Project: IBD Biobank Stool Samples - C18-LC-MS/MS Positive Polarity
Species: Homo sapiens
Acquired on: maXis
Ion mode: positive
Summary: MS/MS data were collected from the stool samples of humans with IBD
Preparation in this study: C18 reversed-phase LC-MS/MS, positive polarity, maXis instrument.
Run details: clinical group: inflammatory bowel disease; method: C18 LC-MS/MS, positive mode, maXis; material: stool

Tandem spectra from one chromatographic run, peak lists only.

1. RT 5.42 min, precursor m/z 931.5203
126.055, 19
159.093, 94
160.092, 22
272.175, 30
315.167, 28
357.183, 22
373.185, 100
481.310, 22
486.268, 29
600.316, 20
669.337, 34
687.339, 28
745.420, 37
782.411, 29

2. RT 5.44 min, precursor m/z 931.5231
130.068, 34
159.091, 62
201.120, 22
272.173, 30
315.165, 24
346.126, 24
373.184, 100
374.188, 35
426.186, 21
559.348, 37
669.337, 21
745.419, 23
782.415, 29
783.423, 24

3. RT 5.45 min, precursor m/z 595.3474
120.076, 29
129.103, 37
136.074, 26
143.114, 22
159.093, 47
183.149, 22
185.164, 34
201.124, 21
213.160, 37
230.076, 33
344.173, 30
345.180, 100
470.262, 94
595.347, 81

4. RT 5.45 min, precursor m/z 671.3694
102.056, 41
129.099, 28
130.063, 27
136.072, 37
159.088, 30
173.128, 29
199.067, 29
201.121, 40
215.138, 29
217.081, 69
245.074, 100
246.083, 34
255.145, 36
272.169, 26

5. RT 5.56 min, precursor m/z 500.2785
110.073, 18
116.072, 21
120.083, 24
129.102, 100
157.100, 25
159.109, 23
171.111, 20
173.128, 30
209.089, 19
244.130, 27
256.126, 21
321.150, 22
433.228, 21
480.238, 20

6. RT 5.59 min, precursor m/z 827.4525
104.053, 23
120.080, 26
129.101, 53
173.127, 100
186.123, 16
201.121, 23
217.135, 34
227.101, 16
245.129, 17
470.762, 20
473.275, 21
587.310, 17
642.871, 16
687.387, 17

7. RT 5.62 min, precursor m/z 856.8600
180.116, 25
207.080, 23
217.133, 28
235.075, 64
240.131, 23
266.156, 31
284.160, 60
330.148, 28
348.161, 100
349.165, 23
470.764, 26
473.273, 29
501.252, 23
642.356, 24

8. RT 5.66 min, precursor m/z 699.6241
110.070, 30
120.080, 57
129.103, 53
169.096, 40
173.129, 100
187.144, 47
207.099, 35
217.133, 29
227.101, 30
258.107, 24
262.126, 22
280.138, 48
298.139, 24
393.228, 23

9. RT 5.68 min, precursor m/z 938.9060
120.080, 29
129.102, 39
153.100, 18
173.091, 39
201.086, 100
245.095, 63
314.115, 38
332.126, 35
417.219, 18
427.201, 34
445.210, 43
473.271, 38
551.308, 17
587.314, 18

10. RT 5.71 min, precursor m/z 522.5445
110.071, 21
129.101, 100
130.063, 20
136.075, 35
159.092, 17
171.067, 21
173.129, 30
190.170, 18
216.133, 20
226.119, 21
240.138, 23
243.132, 19
282.157, 19
313.208, 17

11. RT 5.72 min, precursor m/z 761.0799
120.080, 78
129.101, 100
157.133, 71
217.132, 55
226.116, 39
233.164, 34
245.096, 46
245.126, 54
324.151, 38
344.198, 34
417.217, 42
427.206, 37
445.209, 89
686.381, 36

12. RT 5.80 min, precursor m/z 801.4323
129.102, 51
186.123, 19
215.138, 50
217.133, 22
243.133, 100
245.094, 38
245.127, 22
314.117, 23
314.171, 87
315.173, 30
332.125, 47
427.255, 22
445.211, 30
473.269, 32

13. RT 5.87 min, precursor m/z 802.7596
136.075, 28
181.059, 16
199.070, 14
217.081, 78
243.134, 13
245.077, 100
246.080, 14
314.170, 14
344.145, 18
417.716, 32
418.217, 17
492.741, 14
499.243, 15
655.364, 13

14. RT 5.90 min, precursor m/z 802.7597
129.102, 11
136.075, 35
181.062, 12
199.070, 15
217.081, 71
217.115, 11
245.077, 100
246.079, 12
344.146, 11
417.715, 16
499.248, 15
499.750, 11
551.295, 13
737.371, 12

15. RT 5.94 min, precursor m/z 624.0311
289.945, 2
329.957, 1
331.953, 2
351.956, 2
393.971, 3
415.972, 3
455.986, 3
475.994, 2
477.986, 7
540.005, 13
541.007, 2
558.015, 4
622.029, 100
624.034, 2

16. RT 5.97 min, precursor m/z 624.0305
129.102, 2
331.953, 2
391.975, 3
393.971, 4
413.975, 2
415.973, 2
455.988, 3
475.993, 2
477.989, 6
540.006, 14
541.009, 2
558.014, 5
622.029, 100
624.033, 3

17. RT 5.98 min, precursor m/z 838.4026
104.052, 40
243.130, 20
245.094, 91
246.096, 27
279.168, 30
300.134, 29
316.166, 31
344.164, 100
345.163, 25
413.185, 62
542.225, 49
543.234, 23
670.293, 21
707.296, 25

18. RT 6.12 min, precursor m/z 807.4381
120.080, 28
121.084, 21
171.114, 33
185.162, 38
199.108, 22
213.161, 31
217.118, 100
230.144, 21
231.132, 30
232.137, 28
298.103, 21
550.307, 21
613.348, 23
671.328, 22

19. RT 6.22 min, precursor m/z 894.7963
136.075, 34
217.081, 41
245.076, 100
284.138, 13
344.146, 23
492.743, 14
549.277, 13
549.784, 19
555.772, 28
556.271, 13
605.817, 16
637.800, 13
655.857, 15
704.895, 17

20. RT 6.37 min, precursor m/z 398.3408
115.959, 9
129.105, 7
168.094, 5
218.110, 5
220.858, 5
227.096, 5
272.125, 4
313.201, 5
317.174, 6
337.198, 10
338.006, 5
367.089, 5
376.826, 5
398.341, 100

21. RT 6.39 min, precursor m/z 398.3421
103.960, 12
113.963, 8
115.962, 15
157.100, 14
180.107, 9
192.088, 9
249.866, 9
316.980, 14
337.200, 12
339.222, 20
340.228, 8
341.707, 10
383.690, 10
398.340, 100

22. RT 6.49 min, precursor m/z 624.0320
331.953, 2
333.952, 1
393.969, 5
413.976, 2
415.972, 3
455.986, 3
475.991, 3
477.988, 6
478.994, 1
540.005, 11
541.007, 2
558.017, 4
622.029, 100
624.029, 4

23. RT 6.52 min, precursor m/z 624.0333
290.924, 1
331.954, 3
351.961, 1
393.971, 2
413.976, 2
415.968, 2
455.986, 2
475.995, 4
477.989, 7
540.007, 12
541.007, 2
558.017, 5
622.029, 100
624.030, 3

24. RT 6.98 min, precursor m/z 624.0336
331.955, 2
351.958, 3
393.971, 4
413.976, 3
415.970, 2
455.985, 4
457.984, 2
475.992, 3
477.989, 7
540.006, 16
541.007, 2
558.015, 5
622.029, 100
624.032, 2

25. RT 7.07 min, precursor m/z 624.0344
289.940, 1
290.927, 2
331.955, 3
393.970, 3
415.972, 1
455.986, 2
475.990, 5
477.989, 8
478.991, 1
540.005, 14
541.009, 2
558.020, 4
622.029, 100
624.033, 2

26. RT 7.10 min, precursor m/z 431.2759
167.098, 6
175.075, 6
177.023, 7
191.119, 7
215.121, 7
242.874, 6
252.111, 7
268.090, 6
274.908, 7
287.131, 6
295.193, 14
329.231, 6
417.171, 7
431.275, 100

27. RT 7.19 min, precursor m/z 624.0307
289.940, 2
331.953, 2
333.946, 2
393.970, 6
413.975, 4
415.972, 2
455.987, 3
475.993, 5
477.989, 7
540.005, 14
541.008, 2
558.015, 5
622.028, 100
624.028, 3

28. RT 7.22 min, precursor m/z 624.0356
269.937, 2
287.945, 2
331.951, 3
393.969, 4
413.974, 3
415.974, 3
455.989, 2
475.993, 4
477.988, 8
540.006, 15
541.006, 3
558.016, 5
622.029, 100
624.034, 3

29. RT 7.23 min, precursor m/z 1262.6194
114.054, 18
133.058, 22
228.131, 20
229.083, 31
244.092, 100
245.096, 23
246.108, 41
357.139, 87
357.176, 35
358.141, 22
470.223, 50
553.258, 20
571.271, 36
572.269, 19

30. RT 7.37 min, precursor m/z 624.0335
274.929, 2
309.950, 2
333.949, 2
393.969, 4
413.978, 2
415.973, 2
455.985, 4
475.993, 3
477.989, 7
540.005, 13
541.007, 2
558.016, 4
622.029, 100
624.032, 3

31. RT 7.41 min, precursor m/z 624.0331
289.942, 2
331.953, 3
351.960, 3
353.953, 2
393.969, 5
413.977, 3
415.972, 3
455.986, 4
475.995, 5
477.989, 9
540.005, 13
558.015, 6
622.029, 100
624.030, 3

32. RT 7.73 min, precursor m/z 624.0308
125.992, 1
290.930, 1
351.958, 1
393.971, 3
413.978, 2
415.972, 1
455.990, 4
475.994, 3
477.988, 5
540.006, 11
541.011, 2
558.016, 5
622.029, 100
624.033, 2

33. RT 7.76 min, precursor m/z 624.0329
289.944, 1
331.951, 2
351.961, 2
393.969, 4
413.977, 2
415.973, 3
455.986, 5
475.989, 4
477.988, 5
540.005, 11
541.006, 2
558.013, 8
622.029, 100
624.034, 2

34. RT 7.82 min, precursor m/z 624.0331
331.954, 3
353.951, 2
393.970, 4
413.978, 3
455.990, 3
457.982, 1
475.994, 2
477.990, 6
478.980, 2
540.006, 15
541.008, 3
558.018, 4
622.029, 100
624.034, 3

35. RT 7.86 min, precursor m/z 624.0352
269.935, 2
291.936, 2
331.953, 2
393.969, 2
413.977, 3
415.974, 2
455.985, 2
475.992, 4
477.991, 5
540.006, 14
541.010, 3
558.016, 8
622.029, 100
624.034, 3

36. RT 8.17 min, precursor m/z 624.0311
329.959, 2
373.966, 2
393.970, 4
413.976, 2
415.970, 3
455.986, 3
475.992, 3
477.986, 6
540.005, 18
541.006, 2
558.016, 5
622.029, 100
622.121, 2
624.030, 4

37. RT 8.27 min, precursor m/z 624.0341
290.925, 2
331.952, 4
332.937, 2
393.969, 5
413.979, 2
415.971, 4
455.984, 3
475.994, 2
477.990, 5
540.004, 11
541.007, 2
558.013, 3
622.029, 100
624.031, 2

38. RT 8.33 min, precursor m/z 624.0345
331.953, 2
333.945, 2
373.961, 2
393.971, 4
413.975, 3
415.974, 3
455.988, 4
475.992, 3
477.989, 8
540.006, 15
541.006, 3
558.016, 5
622.029, 100
624.030, 3

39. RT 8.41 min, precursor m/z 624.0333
267.940, 1
331.952, 2
393.972, 3
413.979, 3
415.976, 2
455.989, 3
475.996, 4
477.990, 7
478.992, 2
540.007, 15
541.009, 3
558.017, 6
622.029, 100
624.032, 3

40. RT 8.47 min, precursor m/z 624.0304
245.939, 2
269.939, 2
329.958, 2
331.957, 3
393.969, 4
413.977, 2
455.988, 3
475.995, 5
477.989, 4
540.005, 19
541.012, 2
558.015, 4
622.029, 100
624.032, 4

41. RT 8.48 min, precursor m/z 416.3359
98.057, 9
120.090, 15
129.068, 9
135.119, 12
144.100, 18
145.047, 26
174.134, 8
220.950, 8
301.151, 9
361.217, 9
397.146, 9
397.316, 14
409.158, 9
416.337, 100

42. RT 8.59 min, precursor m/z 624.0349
105.984, 1
289.944, 1
331.952, 2
351.963, 2
393.969, 4
395.965, 2
415.973, 4
455.987, 3
475.992, 5
477.990, 6
540.005, 15
558.016, 4
622.029, 100
624.034, 4

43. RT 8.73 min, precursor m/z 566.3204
104.105, 7
105.068, 4
117.002, 5
184.072, 100
185.075, 11
281.204, 4
287.161, 4
323.129, 4
375.704, 4
377.417, 4
452.246, 4
471.155, 6
507.243, 11
528.208, 4

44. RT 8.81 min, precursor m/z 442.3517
117.080, 15
137.100, 15
144.102, 37
145.049, 20
145.101, 20
161.132, 17
162.117, 15
184.068, 20
198.068, 14
270.069, 14
286.098, 14
321.212, 16
362.215, 17
442.351, 100

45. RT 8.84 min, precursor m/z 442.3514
97.101, 16
103.039, 16
104.122, 16
132.095, 17
144.104, 44
145.047, 15
157.045, 22
184.069, 20
196.009, 15
283.197, 15
321.123, 16
343.195, 17
353.211, 15
442.348, 100

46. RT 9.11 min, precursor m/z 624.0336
289.947, 3
331.954, 3
353.959, 2
393.971, 3
413.978, 2
415.973, 3
455.982, 3
475.994, 4
477.990, 7
540.005, 16
541.006, 2
558.013, 3
622.029, 100
624.036, 3

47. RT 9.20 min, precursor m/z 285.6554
104.108, 30
107.000, 31
136.933, 64
159.050, 38
162.943, 78
163.952, 52
180.957, 54
184.073, 100
190.965, 30
192.948, 30
202.863, 32
210.966, 84
211.154, 31
228.972, 39

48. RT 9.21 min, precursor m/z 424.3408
109.101, 15
144.101, 15
149.132, 12
161.136, 7
165.125, 7
175.150, 6
184.073, 9
239.128, 7
252.064, 7
263.233, 8
313.204, 11
345.203, 7
359.158, 6
424.342, 100

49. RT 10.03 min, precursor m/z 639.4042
183.096, 12
197.082, 12
301.141, 16
305.194, 14
319.292, 13
327.223, 13
345.240, 14
359.238, 13
363.192, 12
372.228, 14
477.256, 12
482.874, 12
594.396, 12
639.404, 100

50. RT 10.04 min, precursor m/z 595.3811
130.063, 8
149.019, 9
173.055, 10
301.139, 21
317.204, 12
319.223, 8
323.157, 8
330.191, 8
337.199, 16
341.233, 9
343.165, 10
497.192, 10
566.834, 8
595.380, 100

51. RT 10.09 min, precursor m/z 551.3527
120.988, 8
180.101, 7
245.210, 8
267.105, 7
301.144, 10
324.097, 9
357.225, 12
397.288, 7
398.037, 8
441.894, 7
465.236, 8
475.243, 7
506.252, 7
551.355, 100

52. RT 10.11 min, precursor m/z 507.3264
144.943, 9
184.104, 9
251.050, 9
260.057, 9
275.117, 11
297.979, 8
326.920, 10
330.905, 10
354.183, 10
360.240, 8
402.244, 9
440.062, 9
444.082, 9
507.327, 100

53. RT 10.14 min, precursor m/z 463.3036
112.055, 9
127.041, 10
156.078, 9
223.133, 10
243.122, 9
267.729, 9
271.034, 9
272.076, 10
290.157, 10
299.123, 10
314.106, 10
318.046, 10
386.905, 11
463.304, 100

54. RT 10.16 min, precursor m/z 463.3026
87.903, 13
159.017, 16
165.021, 12
183.037, 17
248.110, 11
253.075, 12
285.177, 14
303.184, 17
319.082, 13
331.135, 12
337.175, 23
378.676, 14
380.233, 13
463.301, 100

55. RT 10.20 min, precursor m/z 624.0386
289.945, 2
331.954, 2
351.959, 2
393.969, 2
413.976, 4
415.969, 3
455.987, 2
475.994, 5
477.989, 5
478.991, 2
540.004, 12
558.014, 4
622.029, 100
624.039, 3

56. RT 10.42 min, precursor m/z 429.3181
116.961, 11
166.126, 12
266.057, 11
270.066, 12
281.253, 11
311.291, 16
327.233, 15
339.224, 14
345.230, 15
355.193, 14
366.191, 12
372.208, 12
379.826, 11
429.319, 100

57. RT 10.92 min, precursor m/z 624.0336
289.943, 3
331.951, 3
393.970, 5
413.974, 3
415.975, 3
455.990, 3
457.980, 2
475.993, 3
477.987, 8
540.005, 17
541.010, 3
558.015, 7
622.029, 100
624.036, 3

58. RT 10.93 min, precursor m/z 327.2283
100.990, 11
111.118, 12
133.100, 12
149.137, 13
187.942, 12
213.090, 13
224.054, 13
230.110, 13
235.942, 11
261.135, 11
285.279, 11
303.183, 11
325.207, 11
327.227, 100

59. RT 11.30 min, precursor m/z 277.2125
99.986, 17
103.052, 12
131.972, 11
134.061, 12
148.051, 10
149.022, 100
149.048, 15
150.022, 14
158.106, 11
166.936, 10
177.126, 12
185.049, 11
234.126, 16
249.147, 10

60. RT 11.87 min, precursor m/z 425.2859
139.073, 5
146.938, 5
158.967, 5
161.130, 5
174.023, 5
181.049, 6
187.006, 6
230.991, 6
289.101, 6
301.140, 5
315.188, 6
321.821, 6
339.246, 6
425.285, 100
